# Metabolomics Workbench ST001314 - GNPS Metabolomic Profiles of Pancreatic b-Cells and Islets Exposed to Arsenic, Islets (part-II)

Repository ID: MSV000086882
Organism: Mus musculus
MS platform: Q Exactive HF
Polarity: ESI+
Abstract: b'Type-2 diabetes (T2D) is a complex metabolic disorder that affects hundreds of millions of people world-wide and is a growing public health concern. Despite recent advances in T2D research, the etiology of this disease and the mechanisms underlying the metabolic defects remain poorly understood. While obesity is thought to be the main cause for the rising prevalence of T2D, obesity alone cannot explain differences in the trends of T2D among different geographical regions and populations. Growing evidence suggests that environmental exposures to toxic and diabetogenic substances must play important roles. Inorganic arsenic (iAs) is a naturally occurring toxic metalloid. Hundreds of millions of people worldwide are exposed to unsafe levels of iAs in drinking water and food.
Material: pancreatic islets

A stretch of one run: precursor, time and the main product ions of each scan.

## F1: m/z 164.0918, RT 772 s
[104.9633,100.0], [119.0189,91.5], [99.9351,67.5], [117.9458,58.4], [88.9683,48.3], [101.0083,37.2], [132.9583,32.3], [131.9614,21.8], [150.9687,21.4], [72.9371,21.3], [74.9528,20.1], [90.9476,19.3], [68.9822,17.2], [118.9427,16.0], [87.9715,14.8], [122.9738,13.8], [86.9927,12.8], [105.9348,12.7], [149.9728,12.7], [135.9567,12.2], [56.9424,11.3], [86.9527,11.3], [137.0295,9.5], [102.9476,8.2], [133.0339,7.0], [103.9666,6.1], [55.9454,4.9], [118.9797,4.9]

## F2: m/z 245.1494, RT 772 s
[245.1499,100.0], [183.9120,19.5], [217.9536,10.4], [157.0973,9.4], [201.9227,8.9], [213.9591,5.5], [231.9702,5.5], [199.9440,4.9], [203.9385,4.6], [231.0457,3.9], [198.9900,2.5], [217.0323,2.1], [185.9277,2.0], [219.9324,2.0], [84.9595,1.7], [216.9772,1.6], [187.0201,1.4], [167.9163,1.4], [230.9538,1.2], [213.0411,1.2], [168.9249,1.2], [55.9347,1.2], [213.0005,1.2], [227.9743,1.1], [201.0254,1.1], [199.0216,1.1], [186.9355,1.1], [168.9749,1.0]

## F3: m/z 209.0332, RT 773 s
[84.9596,100.0], [162.9956,22.3], [102.9700,11.7], [144.9852,9.6], [177.0078,4.2], [98.9863,4.2], [100.9581,3.7], [162.9588,2.8], [181.0045,2.6], [120.9808,2.4]

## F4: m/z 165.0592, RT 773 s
[84.9596,100.0], [120.0200,22.7], [104.9483,19.4], [106.9637,18.7], [102.9702,14.0], [121.0163,11.4], [134.9964,7.3], [116.9858,7.3], [120.9806,5.4], [138.0306,4.9], [91.9393,4.7], [152.9693,4.5], [105.9651,4.1], [102.0092,3.8], [119.0188,3.8], [104.9635,3.8], [70.9802,3.7], [122.9586,3.3], [134.0356,3.0], [106.0041,2.8], [88.9906,2.8], [125.0390,2.6], [138.9533,2.6], [139.0273,2.6], [56.9649,2.6], [87.9936,2.4], [69.9829,2.4], [120.9431,2.3]

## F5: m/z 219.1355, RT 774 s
[205.0113,100.0], [190.9931,18.1], [175.0007,17.2], [187.0000,16.9], [219.1350,16.1], [84.9596,11.0], [161.1321,10.5], [201.1648,9.0], [172.9860,5.8], [203.1443,5.3], [141.0000,4.2], [156.9918,4.2], [206.0124,4.2], [173.0154,3.7], [145.1008,3.4], [200.9240,3.3], [176.9807,3.2], [189.0146,2.9], [159.1161,2.8], [119.0853,2.6], [82.9452,2.5], [137.1072,2.3], [121.1011,2.2], [53.0390,2.2], [191.0580,2.2], [105.0695,2.1], [191.9887,2.0]

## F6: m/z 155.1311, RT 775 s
[113.0189,100.0], [141.0135,57.4], [60.0810,20.6], [106.9434,19.2], [108.9589,18.5], [123.0031,10.9], [127.0346,10.6], [99.0032,10.0], [95.0080,6.2], [122.9746,3.8], [90.9031,3.7], [80.9926,3.0], [120.9595,2.5], [124.9544,2.3], [140.9412,2.3], [108.9900,2.1]

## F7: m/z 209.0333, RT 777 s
[84.9596,100.0], [162.9955,25.5], [102.9702,14.3], [144.9848,7.4], [177.0084,5.6], [100.9582,4.0], [98.9867,3.7], [181.0043,3.6], [120.9811,3.6], [162.9592,2.6], [149.0124,2.3]

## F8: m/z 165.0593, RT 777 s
[84.9597,100.0], [120.0200,23.9], [104.9484,22.3], [106.9637,21.6], [102.9703,13.5], [121.0164,11.7], [116.9858,8.0], [134.9966,7.3], [120.9808,5.4], [138.0305,5.4], [91.9394,5.3], [152.9695,5.3], [102.0093,4.5], [104.9634,4.5], [105.9649,4.4], [70.9803,4.3], [119.0188,3.8], [122.9576,3.5], [134.0357,3.1], [106.0039,3.0], [92.9481,2.9], [125.0391,2.8], [139.0263,2.7], [138.9536,2.7], [87.9936,2.6], [120.9433,2.6], [88.9904,2.6], [103.0051,2.5]

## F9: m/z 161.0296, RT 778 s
[115.0145,100.0], [129.0301,95.2], [127.0345,41.6], [133.0247,16.6], [113.0187,14.1], [96.9376,12.4], [147.0407,11.8], [146.9728,11.1], [132.9587,9.6], [147.0152,8.8], [114.9481,8.3], [119.0168,5.8], [97.0035,3.9], [159.0121,2.6], [137.0307,2.2], [119.9507,2.1], [105.0028,2.0]

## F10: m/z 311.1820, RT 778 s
[60.0809,100.0], [84.9594,8.9], [232.9280,7.6], [237.1113,7.0], [264.8715,5.6], [209.1172,4.5], [226.8928,3.8], [222.2070,3.3], [83.9267,2.9], [208.8809,2.9], [279.0887,2.6], [102.9708,2.2], [61.0849,2.2], [125.8487,2.1]

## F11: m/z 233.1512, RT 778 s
[219.0275,100.0], [233.1531,49.2], [205.0094,42.2], [189.0167,30.4], [201.0188,20.0], [175.0013,16.2], [60.0809,13.0], [84.9600,9.4], [204.9608,8.5], [187.0016,7.5], [201.0746,6.5], [220.0287,6.5], [171.0078,6.2], [172.9527,5.5], [156.9902,5.0], [186.9660,4.2], [129.0512,3.3], [120.1025,3.1], [161.0143,2.9]

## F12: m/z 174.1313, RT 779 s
[174.1288,100.0], [160.0140,46.0], [98.9594,26.7], [161.0099,23.2], [132.0814,10.5], [160.9615,7.9], [118.0677,6.7], [159.0155,5.3], [131.9825,5.0], [142.9490,4.6], [114.9643,4.4], [145.9973,3.5], [117.9655,3.3], [157.9982,3.0], [116.9669,2.8], [84.9440,2.6], [132.9789,2.5], [159.1045,2.5], [130.9821,2.4], [81.9449,1.7], [57.0701,1.6], [118.9632,1.6], [145.0880,1.6], [88.0216,1.5], [122.0091,1.5], [100.9386,1.4], [96.9623,1.4], [82.9419,1.3]
